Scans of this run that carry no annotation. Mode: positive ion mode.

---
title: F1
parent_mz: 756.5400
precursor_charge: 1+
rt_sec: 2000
mzs: [184.0098,185.0021,186.0178,255.1699,419.4242,615.5586,697.5023,738.5123,739.4666]
intensities: [100,29,10,5,2,5,3,4,3]

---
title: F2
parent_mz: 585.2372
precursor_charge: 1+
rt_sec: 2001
mzs: [95.0852,109.1004,298.3097,340.0023,417.2159,473.2789,529.3405]
intensities: [2,2,3,3,17,100,29]

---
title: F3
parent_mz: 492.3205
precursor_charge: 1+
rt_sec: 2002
mzs: [252.2057,254.3221,264.2490,270.2677,419.3022,435.4060,436.3047,437.1895,439.0175,446.4529,451.2031,473.4494,474.4332,475.2826,475.9757,483.1997,484.1021]
intensities: [2,2,3,3,2,6,33,20,4,2,3,3,65,100,6,2,2]

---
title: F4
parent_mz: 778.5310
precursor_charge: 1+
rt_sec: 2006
mzs: [184.0002,184.8445,392.3170,579.5486,592.7416,593.5776,605.5646,637.5274,719.5789,760.5702]
intensities: [100,2,3,11,3,18,4,2,10,7]

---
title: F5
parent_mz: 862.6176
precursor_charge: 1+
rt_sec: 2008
mzs: [120.9654,123.9588,124.9682,146.9805,184.0723,207.9967,214.0190,217.7657,226.7424,236.0285,264.2663,285.0290,296.8231,340.8884,344.7553,655.5557,677.5454,796.4906]
intensities: [8,5,5,11,100,48,5,6,5,23,11,7,6,6,6,9,10,6]

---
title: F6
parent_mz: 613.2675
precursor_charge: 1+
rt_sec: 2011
mzs: [239.1968,340.0191,596.1847]
intensities: [45,16,100]

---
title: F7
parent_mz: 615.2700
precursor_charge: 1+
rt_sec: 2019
mzs: [239.1826,240.2636,241.2244,264.2922,327.2660,328.3213,340.0288,341.2106,341.9614,555.4807,559.4301,596.4933,597.5380,598.2521,598.8923,606.9150]
intensities: [28,11,9,3,3,5,7,14,10,3,7,4,20,100,3,6]

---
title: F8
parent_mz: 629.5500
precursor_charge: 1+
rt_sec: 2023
mzs: [159.0591,163.1792,173.0617,175.0910,189.0697,201.0918,203.1069,267.2301,269.2618,270.1829,271.2092,289.1806,327.2613,341.2787,342.2850,343.2671,345.2368,555.5319,573.4385,611.4216,612.4058]
intensities: [2,3,2,2,2,2,2,5,2,3,9,6,4,100,43,23,22,4,4,6,2]

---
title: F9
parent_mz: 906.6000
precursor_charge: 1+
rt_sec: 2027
mzs: [304.1602,327.2285,472.5113,571.3276,578.5698,605.5599,606.7643,635.2698,646.5116,648.5999,679.5593,695.0076,734.6064,749.4991,754.6700,788.8932,808.5822,819.5554,846.5905,847.6350,888.6428,889.7778]
intensities: [23,17,21,16,17,25,35,21,100,27,20,17,23,16,18,18,24,42,17,29,98,70]

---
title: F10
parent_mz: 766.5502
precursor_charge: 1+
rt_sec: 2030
mzs: [184.0055,184.9395,364.1820,375.2065,377.2585,390.3276,392.3519,403.2812,406.2521,526.3723,581.6126,623.5612,624.5104,625.5424,668.5100,679.4553,706.5209,707.5218,723.4937,731.5362,748.5692,749.5041]
intensities: [100,6,11,17,5,3,4,21,4,3,5,6,4,100,5,41,8,6,3,3,26,24]

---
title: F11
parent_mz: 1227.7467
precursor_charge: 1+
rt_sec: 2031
mzs: [366.3055,520.6671,538.6147,788.5947,844.6900,862.6276,900.6934,930.6225,985.7321,986.5316,1006.7365,1008.6760,1024.6958,1046.8226,1064.6510,1065.7375,1079.6318,1080.8130,1097.9034,1154.8967,1209.7697,1210.8641]
intensities: [10,7,8,8,20,29,18,19,9,14,35,23,42,9,11,20,9,18,7,11,100,9]

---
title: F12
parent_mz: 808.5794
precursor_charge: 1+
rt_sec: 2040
mzs: [184.0127,184.9637,482.3660,537.5001,621.4630,623.5457,648.4819,649.4851,650.4650,651.5920,654.6122,666.4540,667.5792,678.5046,749.6061,762.5960,790.5927,791.5748]
intensities: [91,5,29,8,10,6,4,18,34,2,3,7,7,5,3,3,100,5]

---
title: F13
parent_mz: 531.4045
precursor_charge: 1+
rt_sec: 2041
mzs: [111.0957,125.1129,167.1036,185.1457,273.1566,291.1487,345.1893,390.2591,475.2824,512.5359,513.4031,514.3877,531.4020]
intensities: [8,2,4,4,45,33,100,4,9,3,64,3,4]

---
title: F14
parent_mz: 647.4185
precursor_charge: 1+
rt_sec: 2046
mzs: [479.2324,535.2945,591.3569,647.4196]
intensities: [11,75,100,63]

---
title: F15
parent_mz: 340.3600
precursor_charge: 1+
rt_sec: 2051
mzs: [95.0542,97.1141,111.1145,121.0050,135.0556,149.0765,227.1984,247.1853,248.2272,255.2757,265.2370,266.2687,269.2975,283.2737,284.1786,303.2924,304.2956,305.3004,321.2673,322.2919,323.3053,340.3587]
intensities: [1,1,1,1,2,1,1,2,1,1,6,2,1,2,3,1,12,3,1,26,8,100]

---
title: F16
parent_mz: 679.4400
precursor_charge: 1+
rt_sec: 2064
mzs: [184.0723,185.0760,186.0764,455.1961,493.2456,511.2580,549.3094,567.3196,605.3713]
intensities: [100,18,5,5,3,19,11,8,7]

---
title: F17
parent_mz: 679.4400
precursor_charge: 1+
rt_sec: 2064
mzs: [184.0060,184.9896,185.9985,340.2671,567.3227,595.3913,605.3661,607.3842,623.3589,624.1481,661.4486]
intensities: [38,9,2,6,17,5,3,2,100,5,38]

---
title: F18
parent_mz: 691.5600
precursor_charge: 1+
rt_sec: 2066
mzs: [184.0142,184.9885,185.9825,550.4665,635.4477,673.5413]
intensities: [100,32,15,2,3,18]

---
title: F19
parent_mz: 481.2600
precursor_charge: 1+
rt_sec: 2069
mzs: [287.1127,340.2391,368.1848,369.1740,424.2017,425.2229,445.2645,446.2751,463.3587,464.3420,481.2579]
intensities: [4,2,7,9,14,44,100,6,7,3,37]

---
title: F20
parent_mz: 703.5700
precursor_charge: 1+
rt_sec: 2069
mzs: [184.0045,184.9052,185.9621,685.5761]
intensities: [100,11,5,13]

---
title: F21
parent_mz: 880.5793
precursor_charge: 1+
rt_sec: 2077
mzs: [183.9894,184.8328,283.1280,286.9635,538.5604,556.5217,570.3478,579.4139,605.7651,606.6856,607.6118,621.5305,681.6127,695.6554,697.5651,718.6025,793.5847,820.7599,821.5942,845.4747,862.6237,863.5804]
intensities: [91,4,4,4,5,100,4,6,6,4,7,22,17,8,9,16,30,6,30,5,26,6]

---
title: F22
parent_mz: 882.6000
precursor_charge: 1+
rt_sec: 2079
mzs: [183.9898,185.1561,283.0349,557.6007,558.5572,600.5705,621.5538,622.5074,623.6459,683.6556,697.5917,779.7323,782.8632,784.4764,795.5285,808.8395,822.2661,823.8791,824.7361,836.6525,864.5862,865.7100]
intensities: [73,8,28,10,15,7,14,100,17,13,10,6,13,7,46,7,9,6,12,7,61,15]

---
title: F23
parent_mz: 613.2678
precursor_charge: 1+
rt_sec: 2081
mzs: [239.1669,327.2612,339.9704,557.3198,594.6025,596.1741,596.7812]
intensities: [43,5,16,8,3,100,4]

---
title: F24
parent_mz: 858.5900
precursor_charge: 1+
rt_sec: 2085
mzs: [184.0047,184.9976,185.9714,282.9356,673.5602,771.5370,840.6115,841.6403]
intensities: [100,20,3,3,11,4,3,2]

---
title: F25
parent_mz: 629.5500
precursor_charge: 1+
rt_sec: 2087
mzs: [163.0875,175.0884,189.1155,201.1234,203.1474,267.2216,269.1638,270.1881,271.1969,289.2331,327.2382,341.2767,342.2858,343.2795,345.2595,395.3349,555.5034,573.5326,611.4001]
intensities: [3,2,2,2,3,5,2,3,9,6,3,100,47,23,21,2,4,4,5]

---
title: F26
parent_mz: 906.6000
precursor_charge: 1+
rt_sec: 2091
mzs: [563.7471,606.6992,622.6349,624.4553,628.7956,646.5657,710.3930,721.5544,722.8171,723.6672,739.5480,819.6310,821.7557,829.5263,832.8380,846.7763,847.8601,861.7390,870.7592,871.6878,888.6602,889.6824]
intensities: [9,15,9,11,11,79,15,9,12,15,10,9,15,12,14,10,47,9,18,9,100,47]

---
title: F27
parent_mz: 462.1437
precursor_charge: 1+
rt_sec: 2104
mzs: [144.0043,149.0437,166.7927,223.0043,249.9101,249.9276,263.2434,340.0007,340.9576,341.0157,359.0268,391.0986,445.2574]
intensities: [10,19,9,10,7,8,9,10,9,42,100,9,9]

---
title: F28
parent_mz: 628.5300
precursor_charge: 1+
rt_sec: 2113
mzs: [203.1237,204.1251,253.1725,254.2002,269.1795,270.1795,340.0928,341.2853,342.2747,343.2423,344.3085,610.4567,611.2609]
intensities: [4,2,3,6,7,4,3,100,77,3,2,4,17]

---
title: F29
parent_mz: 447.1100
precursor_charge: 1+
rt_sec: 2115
mzs: [91.0570,149.0439,150.0424,151.0405,167.0542,169.0502,223.0623,225.0434,226.0418,227.0383,294.9276,326.9823,341.0162,342.0155,343.0136,344.9920,359.0260,360.0274,361.0235,409.3047,410.3077,411.3137]
intensities: [10,34,3,11,13,3,4,5,3,4,2,7,7,7,46,5,20,17,100,25,25,3]

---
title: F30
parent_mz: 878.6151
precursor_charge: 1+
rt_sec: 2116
mzs: [146.9809,158.0452,164.8594,184.0724,207.9723,323.0914,409.7811,440.3163,443.5391,466.2352,634.7446,652.9372,695.4943,732.9047,756.4280]
intensities: [11,5,5,100,5,6,5,5,5,5,6,6,18,6,5]

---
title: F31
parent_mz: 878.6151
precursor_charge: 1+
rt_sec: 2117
mzs: [184.0627,536.4989,554.5264,577.5594,578.5369,579.5450,604.5247,605.6292,695.5862,698.5713,819.4882,820.4880,860.6162,861.6223]
intensities: [3,28,3,13,6,13,3,14,7,3,33,3,100,7]

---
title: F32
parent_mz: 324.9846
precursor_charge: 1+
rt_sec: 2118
mzs: [149.0858,151.1858,177.1255,209.1135,211.1927,213.1838,229.2245,241.0590,251.2814,255.2236,261.2873,265.2457,267.3013,269.0594,279.3260,281.1786,283.3002,289.3131,293.3255,297.2401,307.3133,308.3111]
intensities: [6,7,7,5,10,11,6,6,21,9,6,13,5,100,15,35,39,7,6,9,73,13]

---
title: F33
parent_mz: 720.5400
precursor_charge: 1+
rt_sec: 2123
mzs: [184.0322,185.0126,186.0321,336.2063,359.3028,360.2083,362.2357,579.5962,702.5637]
intensities: [100,26,9,2,9,2,31,2,13]

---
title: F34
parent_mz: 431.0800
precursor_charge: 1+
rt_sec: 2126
mzs: [91.0569,98.9837,149.0440,150.0430,151.0406,167.0545,168.0542,169.0511,225.0416,226.0415,227.0376,311.2920,324.9842,325.9854,326.9820,341.0154,342.0165,343.0137,344.9921,359.0265,360.0269,361.0237]
intensities: [18,6,65,10,21,21,3,7,9,3,5,7,5,6,21,10,14,48,11,21,26,100]

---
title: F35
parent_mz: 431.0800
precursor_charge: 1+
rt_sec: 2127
mzs: [341.0242,342.0121,343.0140,360.9901]
intensities: [18,20,100,5]

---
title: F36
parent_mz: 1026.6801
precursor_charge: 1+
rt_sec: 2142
mzs: [520.5761,521.4810,522.4228,540.5681,627.4940,681.7465,684.5035,702.6516,828.5196,841.6866,844.6627,846.7682,863.6944,864.7988,952.0294,956.7538,966.9193,970.4411,971.9420,978.7771,986.4317,1008.7437]
intensities: [3,13,5,17,3,4,12,5,4,11,4,5,5,7,4,3,3,3,3,3,3,100]

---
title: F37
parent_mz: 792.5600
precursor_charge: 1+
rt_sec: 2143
mzs: [184.0367,184.9601,605.5905,606.6180,607.6111,651.5728,733.4943,774.6197]
intensities: [28,2,13,17,100,20,3,4]

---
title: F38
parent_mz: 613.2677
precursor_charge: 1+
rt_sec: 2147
mzs: [239.1961,327.2864,339.9973,501.4078,556.6881,557.3998,594.2786,595.6456,596.2559,596.8693]
intensities: [49,9,20,3,3,33,2,20,100,5]

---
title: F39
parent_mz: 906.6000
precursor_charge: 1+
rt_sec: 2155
mzs: [184.1488,283.0529,604.5886,605.6596,606.6120,607.6344,624.5900,646.5925,667.6894,672.3013,712.5190,723.5684,784.7702,790.8973,821.6533,846.6514,847.6170,862.5980,870.8778,871.7933,888.6484,889.8726]
intensities: [11,29,22,11,12,38,13,100,11,11,10,11,11,16,32,17,34,19,11,12,98,50]

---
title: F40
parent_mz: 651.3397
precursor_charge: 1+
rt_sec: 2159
mzs: [184.0108,193.0424,277.2238,295.2281,321.9564,341.2524,356.9931,403.2200,459.4114,539.2783,594.4792,595.3539,596.0201,632.8194,634.2435]
intensities: [5,4,9,80,39,8,4,2,3,7,6,96,4,5,100]

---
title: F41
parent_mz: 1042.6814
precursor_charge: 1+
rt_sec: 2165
mzs: [455.5184,538.5992,556.5619,718.6381,880.6983,1024.7395]
intensities: [2,26,100,18,34,11]

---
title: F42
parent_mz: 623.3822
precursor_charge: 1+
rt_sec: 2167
mzs: [455.1955,511.2583,567.3205,623.3823]
intensities: [14,100,39,6]

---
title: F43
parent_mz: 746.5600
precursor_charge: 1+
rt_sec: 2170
mzs: [184.0273,184.9982,186.0053,359.2029,362.2003,385.2438,386.2342,388.2383,605.5593,728.4971,729.5999]
intensities: [100,17,7,7,14,5,5,30,9,10,2]

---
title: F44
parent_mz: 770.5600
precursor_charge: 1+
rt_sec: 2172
mzs: [183.9992,184.9800,185.9656,627.5059,628.5514,629.5460,646.5657,711.5980,752.4905,753.5356]
intensities: [100,21,9,3,4,30,5,4,5,5]

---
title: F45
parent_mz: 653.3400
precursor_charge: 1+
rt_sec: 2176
mzs: [171.1095,185.1190,267.2605,277.1949,295.2569,296.2568,297.2597,322.0021,323.0486,323.9682,341.2861,342.4074,367.3332,369.3073,596.3066,597.3623,634.8733,636.2563]
intensities: [2,2,2,6,46,16,22,12,7,21,10,2,4,4,6,22,7,100]

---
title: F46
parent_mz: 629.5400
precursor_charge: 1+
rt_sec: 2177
mzs: [159.0675,163.0901,173.0910,187.1012,201.1060,203.1289,267.2223,269.2183,270.1950,271.1946,289.2198,327.2845,341.2867,342.2832,343.2994,345.2653,395.3566,475.3038,555.4440,573.3676,611.3586,612.4619]
intensities: [2,3,2,2,3,3,6,2,3,10,8,3,100,45,25,25,2,2,5,11,7,3]

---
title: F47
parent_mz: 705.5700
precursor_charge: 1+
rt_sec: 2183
mzs: [184.0128,184.9941,185.9792,649.4426,687.5766]
intensities: [100,23,8,3,11]

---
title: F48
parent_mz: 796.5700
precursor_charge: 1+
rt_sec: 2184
mzs: [184.0422,185.0056,186.0020,361.3253,392.3590,436.2582,459.2531,523.5224,551.6136,611.5684,628.5699,655.6254,737.5820,778.5560,779.5552]
intensities: [100,27,9,3,2,9,9,5,3,4,2,11,4,9,6]

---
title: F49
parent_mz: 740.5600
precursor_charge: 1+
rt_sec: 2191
mzs: [184.0190,557.5049,597.5099,598.5219,599.5149,600.1813,681.4579,722.4999,723.3626]
intensities: [71,3,6,10,100,5,15,2,5]

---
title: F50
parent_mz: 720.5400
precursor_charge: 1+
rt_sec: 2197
mzs: [184.0259,185.0062,186.0056,336.2017,357.2921,359.3459,360.2017,362.2545,364.2234,385.2528,579.6022,596.4719,664.4271,702.5104]
intensities: [100,22,9,39,3,2,4,8,8,20,5,6,4,28]

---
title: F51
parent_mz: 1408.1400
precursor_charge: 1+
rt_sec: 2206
mzs: [703.5417,704.5752,705.5746,718.6014,719.6444,886.6304,887.6309,888.6299]
intensities: [56,100,53,5,3,21,63,48]

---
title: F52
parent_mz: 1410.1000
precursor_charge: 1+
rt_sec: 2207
mzs: [685.6727,703.6278,704.6177,705.6060,706.5774,707.5759,717.6423,718.6157,720.6015,721.6794,887.7396,888.8420,889.6512,890.6501,1351.1816]
intensities: [3,57,60,8,69,69,3,4,8,7,4,6,79,100,2]

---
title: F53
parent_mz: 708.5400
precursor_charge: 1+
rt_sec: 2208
mzs: [184.0724,185.0759,186.0766]
intensities: [100,27,13]

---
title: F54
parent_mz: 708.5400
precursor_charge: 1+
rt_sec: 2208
mzs: [184.0250,185.0293,186.0200,350.2158,359.2256,652.4256,690.4995]
intensities: [100,33,13,11,4,7,3]

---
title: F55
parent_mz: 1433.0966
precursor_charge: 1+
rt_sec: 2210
mzs: [703.5674,717.6525,730.5381,744.6091,913.5958,914.3195,1374.1206]
intensities: [57,3,77,10,100,2,2]

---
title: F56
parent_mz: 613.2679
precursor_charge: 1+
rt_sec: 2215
mzs: [95.0849,109.1004,123.1163,239.2352,340.0018,445.2474,501.3097,557.3717]
intensities: [4,4,3,2,7,18,100,29]

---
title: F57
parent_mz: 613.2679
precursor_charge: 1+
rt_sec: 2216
mzs: [239.1613,327.2586,339.9508,501.3258,557.3870,596.1522]
intensities: [17,3,6,9,100,41]

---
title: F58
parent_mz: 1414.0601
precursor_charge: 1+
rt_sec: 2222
mzs: [706.5482,707.5638,708.5436,709.4841,720.5283,721.5602,722.5734,889.6495,890.6293,891.6411,1355.0284]
intensities: [61,100,61,3,7,13,9,3,7,6,6]

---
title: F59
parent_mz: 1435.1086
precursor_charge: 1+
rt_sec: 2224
mzs: [685.6409,703.5916,704.5776,717.6615,731.7177,732.5596,746.5714,914.8188,915.6436,916.3129]
intensities: [2,59,3,4,3,78,9,5,100,3]

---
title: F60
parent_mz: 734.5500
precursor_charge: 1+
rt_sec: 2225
mzs: [184.0094,185.0193,186.0052,339.9433,359.2525,376.2412,716.5272]
intensities: [100,25,11,2,2,7,2]

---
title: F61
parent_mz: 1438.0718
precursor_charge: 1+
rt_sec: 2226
mzs: [704.6365,705.6195,706.5709,707.6042,720.5507,731.6867,732.5807,733.5613,734.5656,735.6831,746.5930,889.6215,915.6793,916.6826,917.6733,918.6979,1379.1266]
intensities: [5,5,92,3,14,3,100,6,7,3,15,6,9,6,8,5,6]

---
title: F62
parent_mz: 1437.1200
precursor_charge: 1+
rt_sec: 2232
mzs: [703.5884,704.6167,705.6162,706.5200,707.6592,718.7307,730.6503,731.7784,732.5957,733.5889,734.5787,735.2009,746.7064,747.6157,748.6284,857.7062,887.8191,915.7080,916.6897,917.6367,918.3820,1378.2048]
intensities: [42,61,38,7,10,3,7,8,32,74,54,3,7,7,5,3,3,41,100,89,3,3]

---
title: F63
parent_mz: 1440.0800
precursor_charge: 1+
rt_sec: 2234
mzs: [706.5480,707.5701,708.5638,720.5831,721.5817,722.5933,732.5979,733.5861,734.5811,735.5221,746.6172,747.6910,748.5962,889.7028,890.6414,891.6595,916.6326,917.7214,1381.0461]
intensities: [57,91,51,9,14,9,57,100,69,4,6,15,9,3,5,5,5,5,10]

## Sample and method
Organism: Homo sapiens
Instrument: LTQ Orbitrap Velos
Preparation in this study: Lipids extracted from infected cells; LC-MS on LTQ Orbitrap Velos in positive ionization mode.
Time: 12 h post-infection
Treatment: icSARS-CoV infection
Material: cells
Strain: 2B4
Method: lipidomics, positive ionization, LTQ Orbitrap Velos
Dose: MOI 5
Data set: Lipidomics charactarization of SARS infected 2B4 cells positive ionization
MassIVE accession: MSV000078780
